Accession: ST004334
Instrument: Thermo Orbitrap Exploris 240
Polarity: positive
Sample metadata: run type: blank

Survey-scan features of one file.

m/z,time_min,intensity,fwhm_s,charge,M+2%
253.923,9.28,4.3e3,45,-,-
312.238,9.28,4.2e3,12,-,-
153.131,9.28,3.9e3,21,-,-
294.227,9.31,2.1e4,31,-,-
203.034,9.31,1.0e4,66,-,-
180.101,9.35,7.5e3,58,-,-
205.033,9.35,5.7e3,101,-,-
268.969,9.35,5.6e3,78,-,-
200.183,9.35,4.7e3,99,-,-
123.116,9.38,6.5e3,108,-,-
280.084,9.38,3.5e3,12,-,-
214.143,9.38,3.4e3,15,-,-
195.117,9.41,2.0e4,42,-,-
239.142,9.41,2.0e4,19,-,-
185.200,9.41,6.7e3,10,-,-
179.030,9.41,4.8e3,33,-,-
209.138,9.44,4.0e3,33,-,-
348.220,9.48,5.3e3,81,-,-
350.199,9.48,4.5e3,85,-,-
157.079,9.48,3.8e3,19,-,-
241.154,9.51,1.0e4,27,-,-
199.038,9.54,5.8e3,54,-,-
352.215,9.57,1.5e4,122,-,-
199.006,9.57,7.4e3,10,-,-
180.032,9.57,4.4e3,19,-,-
210.042,9.60,5.8e3,85,-,-
302.184,9.60,4.5e3,27,-,-
185.116,9.60,4.0e3,25,-,-
409.183,9.60,3.9e3,25,-,-
160.152,9.60,3.9e3,25,-,-
260.081,9.64,2.8e4,8,-,-
262.080,9.64,1.4e4,10,-,-
349.014,9.64,6.6e3,19,-,-
328.153,9.64,4.7e3,29,-,-
134.122,9.64,4.3e3,15,-,-
201.196,9.67,2.9e4,8,-,-
280.084,9.67,4.7e3,21,-,-
278.099,9.67,4.6e3,33,-,-
218.022,9.67,4.3e3,15,-,-
136.021,9.67,3.9e3,23,-,-
129.102,9.70,1.6e4,10,-,-
134.121,9.70,8.1e3,21,-,-
134.120,9.70,6.8e3,23,-,-
216.054,9.70,5.3e3,19,-,-
262.904,9.70,3.2e3,13,-,-
216.027,9.73,1.3e4,31,-,-
305.116,9.73,8.6e3,95,-,-
198.996,9.73,6.1e3,10,-,-
179.031,9.73,5.9e3,12,-,-
202.073,9.73,5.2e3,21,-,-
217.099,9.73,4.9e3,46,-,-
246.074,9.76,5.3e4,79,-,-
203.995,9.76,3.0e4,89,-,-
252.053,9.76,2.6e4,97,-,-
275.089,9.76,2.2e4,89,-,-
248.070,9.76,1.5e4,91,-,-
217.011,9.76,1.4e4,77,-,-
180.994,9.76,1.1e4,39,-,-
218.011,9.76,6.9e3,67,-,-
208.939,9.76,5.9e3,50,-,-
305.942,9.76,5.3e3,56,-,-
303.944,9.76,5.2e3,64,-,-
193.918,9.76,4.9e3,23,-,-
161.967,9.76,4.9e3,27,-,-
286.948,9.76,4.8e3,42,-,-
184.990,9.76,4.6e3,10,-,-
182.991,9.76,4.6e3,19,-,-
272.090,9.76,4.1e3,21,-,-
415.253,9.76,3.3e3,17,-,-
247.059,9.80,1.3e5,66,1,27
165.965,9.80,1.3e5,58,1,58
274.106,9.80,1.1e5,104,1,29
175.001,9.80,9.9e4,56,-,-
176.996,9.80,2.6e4,58,-,-
164.966,9.80,2.2e4,60,-,-
205.993,9.80,1.3e4,83,-,-
223.005,9.80,9.5e3,64,-,-
288.916,9.80,9.5e3,64,-,-
179.995,9.80,9.2e3,29,-,-
286.918,9.80,9.2e3,64,-,-
177.980,9.80,7.5e3,85,-,-
206.941,9.80,6.7e3,58,-,-
219.007,9.80,5.3e3,23,-,-
221.010,9.80,3.9e3,17,-,-
414.849,9.80,3.8e3,17,-,-
206.992,9.83,9.5e4,62,1,55
159.970,9.83,6.6e4,54,-,-
162.968,9.83,5.3e4,67,-,-
283.171,9.83,2.0e4,12,-,-
202.994,9.83,1.9e4,60,-,-
222.010,9.83,1.9e4,81,-,-
216.016,9.83,1.9e4,66,-,-
203.034,9.83,1.1e4,62,-,-
181.978,9.83,1.0e4,68,-,-
224.007,9.83,9.7e3,62,-,-
277.085,9.83,9.6e3,89,-,-
254.051,9.83,9.3e3,110,-,-
183.975,9.83,6.5e3,50,-,-
199.007,9.83,5.5e3,37,-,-
133.974,9.83,5.5e3,50,-,-
